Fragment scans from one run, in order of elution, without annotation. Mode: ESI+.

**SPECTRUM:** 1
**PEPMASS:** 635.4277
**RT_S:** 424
341.2083=1.00
339.1910=0.87
317.2086=0.78
342.2111=0.18
343.2195=0.14
318.2138=0.12
340.1915=0.10
319.2196=0.02

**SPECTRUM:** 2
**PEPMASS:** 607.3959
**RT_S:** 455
315.1931=1.00
379.2822=0.38
316.1947=0.21
605.2970=0.11
200.9538=0.09
380.2844=0.08
605.2336=0.08
605.4237=0.08
341.0508=0.05
312.2599=0.05
164.9203=0.05
249.0025=0.05
271.1650=0.04
311.2537=0.04

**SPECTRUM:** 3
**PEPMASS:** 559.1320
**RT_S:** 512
559.1287=1.00
357.0722=0.04
184.8880=0.04
223.0639=0.04
517.2904=0.03

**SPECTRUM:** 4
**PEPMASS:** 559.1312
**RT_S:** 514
559.1306=1.00
301.0615=0.05
184.8884=0.05
517.2920=0.04
226.9539=0.03
287.0078=0.02
518.2978=0.02
356.0720=0.02

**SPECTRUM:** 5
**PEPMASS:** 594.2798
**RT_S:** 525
533.2554=1.00
594.2788=0.75
591.2540=0.36
534.2615=0.31
460.2390=0.11
461.2262=0.11
184.8872=0.11
535.2552=0.11
547.2694=0.10
592.2474=0.09
346.7905=0.08
515.2330=0.08
487.2472=0.06

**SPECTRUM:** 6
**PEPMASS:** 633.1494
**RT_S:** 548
633.1500=1.00
184.8891=0.03
355.0688=0.03
357.0681=0.02
145.0515=0.02
301.0576=0.02
356.0700=0.01
266.9993=0.01
346.7947=0.01
223.0651=0.01

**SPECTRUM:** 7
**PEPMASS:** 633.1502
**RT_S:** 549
633.1495=1.00
184.8878=0.05
90.9771=0.03
347.0840=0.02
249.1050=0.02
145.0492=0.02
287.0127=0.02

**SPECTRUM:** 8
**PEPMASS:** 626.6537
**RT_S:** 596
623.0328=1.00
624.0349=0.96
190.9028=0.28
541.0067=0.19
625.0388=0.13
622.0246=0.12
540.0140=0.09
542.0128=0.08
478.9870=0.07
351.9626=0.07
477.9897=0.06
290.8315=0.06
374.9702=0.06
331.9594=0.06
311.2946=0.05

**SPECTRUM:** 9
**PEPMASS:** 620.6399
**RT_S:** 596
540.0059=1.00
477.9891=0.37
558.0159=0.30
393.9715=0.20
475.9922=0.19
413.9765=0.17
455.9869=0.15
415.9729=0.14
541.0062=0.12
331.9513=0.11
351.9597=0.09
457.9853=0.07
289.9423=0.06
290.9272=0.05
291.9378=0.04
333.9491=0.04
478.9874=0.04
349.9650=0.03

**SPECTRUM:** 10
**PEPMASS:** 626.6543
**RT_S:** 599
624.0325=1.00
623.0310=0.93
190.9004=0.46
625.0367=0.14
541.0094=0.14
542.0091=0.13
559.0185=0.10
477.9975=0.08
479.9940=0.08
208.9139=0.07
457.9844=0.07
284.8125=0.07
622.0204=0.05
478.9801=0.05

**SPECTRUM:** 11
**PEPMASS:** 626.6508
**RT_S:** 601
623.0316=1.00
624.0330=0.87
190.9022=0.58
541.0089=0.12
393.9758=0.10
542.0137=0.09
191.9002=0.09
478.0024=0.09
477.0009=0.07
456.9936=0.06
415.9754=0.06
622.0225=0.05

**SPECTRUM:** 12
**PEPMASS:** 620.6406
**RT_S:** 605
540.0054=1.00
558.0164=0.34
477.9888=0.32
393.9699=0.24
475.9938=0.22
455.9900=0.18
415.9721=0.15
541.0101=0.13
413.9753=0.12
331.9544=0.11
351.9619=0.08
457.9833=0.06
289.9418=0.06
373.9632=0.06
353.9547=0.05
333.9476=0.05
284.8177=0.05
371.9679=0.04

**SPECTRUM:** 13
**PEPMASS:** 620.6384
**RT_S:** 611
540.0056=1.00
477.9894=0.41
558.0153=0.34
475.9928=0.24
455.9891=0.22
393.9697=0.21
415.9727=0.15
541.0129=0.14
331.9529=0.13
413.9749=0.12
457.9814=0.08
284.8142=0.07
289.9406=0.07
351.9624=0.06
478.9930=0.05
290.9272=0.05
333.9511=0.05
352.9438=0.04

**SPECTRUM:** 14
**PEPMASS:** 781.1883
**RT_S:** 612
781.1869=1.00
284.8136=0.05
355.0738=0.03
357.0706=0.03
361.0231=0.02
358.0643=0.02
347.1041=0.02
301.0586=0.02

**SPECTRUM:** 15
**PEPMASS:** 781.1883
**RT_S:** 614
781.1872=1.00
284.8116=0.04
107.9659=0.02
357.0638=0.02
356.0760=0.02
342.7697=0.02
301.0598=0.02
355.0722=0.01
347.0963=0.01
223.0649=0.01
299.0639=0.01
302.8238=0.01
400.7307=0.01

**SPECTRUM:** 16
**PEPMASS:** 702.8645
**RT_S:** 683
226.9510=1.00
158.9645=0.27
362.9296=0.12
200.9518=0.07
90.9759=0.06
227.9558=0.04
430.9158=0.04
294.9384=0.03
216.9230=0.02

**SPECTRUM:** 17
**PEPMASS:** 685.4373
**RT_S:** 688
685.4361=1.00
226.9512=0.10
158.9629=0.06
216.9211=0.05
683.6306=0.02
218.9184=0.02
90.9749=0.02
175.0378=0.01
381.1830=0.01

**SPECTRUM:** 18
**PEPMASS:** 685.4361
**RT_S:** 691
685.4355=1.00
226.9511=0.03
216.9234=0.02
158.9633=0.01
90.9769=0.01
200.9519=0.01
175.0340=0.01
218.9254=0.01

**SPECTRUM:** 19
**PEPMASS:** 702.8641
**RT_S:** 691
226.9515=1.00
158.9640=0.22
362.9272=0.16
90.9771=0.07
294.9354=0.05
200.9502=0.05
430.9099=0.03
227.9536=0.03
216.9217=0.02

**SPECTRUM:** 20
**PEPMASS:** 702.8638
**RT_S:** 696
226.9514=1.00
158.9636=0.29
362.9267=0.13
90.9769=0.08
294.9380=0.05
430.9152=0.05
227.9568=0.04
200.9523=0.03

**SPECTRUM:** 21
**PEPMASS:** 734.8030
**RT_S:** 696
226.9512=1.00
158.9632=0.27
362.9275=0.14
90.9767=0.12
294.9389=0.06
227.9548=0.06
216.9220=0.03
673.4932=0.03
430.9146=0.03
200.9512=0.03
324.8984=0.02
691.5148=0.02
692.5149=0.02

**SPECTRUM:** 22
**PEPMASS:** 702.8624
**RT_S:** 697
226.9511=1.00
158.9640=0.27
362.9246=0.12
90.9770=0.09
294.9391=0.05
430.9136=0.04
200.9499=0.04
227.9561=0.03
159.9690=0.02

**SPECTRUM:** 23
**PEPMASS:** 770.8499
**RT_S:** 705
226.9512=1.00
362.9262=0.22
158.9637=0.17
430.9120=0.14
294.9397=0.09
90.9761=0.06
227.9557=0.05

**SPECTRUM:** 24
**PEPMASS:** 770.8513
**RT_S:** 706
226.9512=1.00
362.9253=0.26
430.9132=0.16
158.9635=0.15
294.9402=0.09
90.9765=0.05
227.9566=0.04
228.9548=0.03
363.9336=0.02

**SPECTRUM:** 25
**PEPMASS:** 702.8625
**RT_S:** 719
226.9510=1.00
158.9636=0.21
362.9267=0.13
90.9768=0.07
430.9137=0.07
227.9556=0.04
294.9395=0.04
228.9536=0.02

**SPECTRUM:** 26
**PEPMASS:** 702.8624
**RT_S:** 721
226.9508=1.00
158.9634=0.24
362.9254=0.14
430.9129=0.06
294.9388=0.05
90.9772=0.05
227.9538=0.04

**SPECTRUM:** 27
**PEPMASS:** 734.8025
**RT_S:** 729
226.9511=1.00
158.9639=0.23
362.9274=0.13
90.9768=0.06
430.9137=0.06
294.9389=0.04
691.5081=0.03
227.9596=0.03

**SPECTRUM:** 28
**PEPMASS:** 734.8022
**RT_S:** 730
226.9515=1.00
158.9640=0.22
362.9254=0.12
430.9136=0.07
294.9373=0.04
90.9774=0.03
227.9558=0.03
691.5065=0.02

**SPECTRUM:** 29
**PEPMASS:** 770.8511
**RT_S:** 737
226.9513=1.00
362.9261=0.21
158.9634=0.19
430.9117=0.10
294.9376=0.06
90.9786=0.05
227.9549=0.05

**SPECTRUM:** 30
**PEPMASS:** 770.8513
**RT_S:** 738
226.9512=1.00
362.9262=0.21
158.9640=0.17
430.9105=0.12
294.9390=0.05
90.9761=0.05
227.9542=0.04

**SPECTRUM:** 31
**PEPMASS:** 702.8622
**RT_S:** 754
226.9508=1.00
158.9633=0.23
362.9249=0.17
430.9128=0.07
90.9767=0.06
294.9387=0.05
227.9542=0.04

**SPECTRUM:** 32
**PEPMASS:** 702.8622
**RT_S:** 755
226.9509=1.00
158.9637=0.22
362.9258=0.18
430.9119=0.06
90.9771=0.06
227.9543=0.04
294.9371=0.04

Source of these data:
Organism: Macrocystis
Acquired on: maXis
Preparation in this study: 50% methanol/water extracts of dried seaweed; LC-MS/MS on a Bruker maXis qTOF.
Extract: 50% methanol/water
Material: seaweed thallus
Data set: Macroalgae samples from Kona, HI
Keywords: seaweed, macroalgae
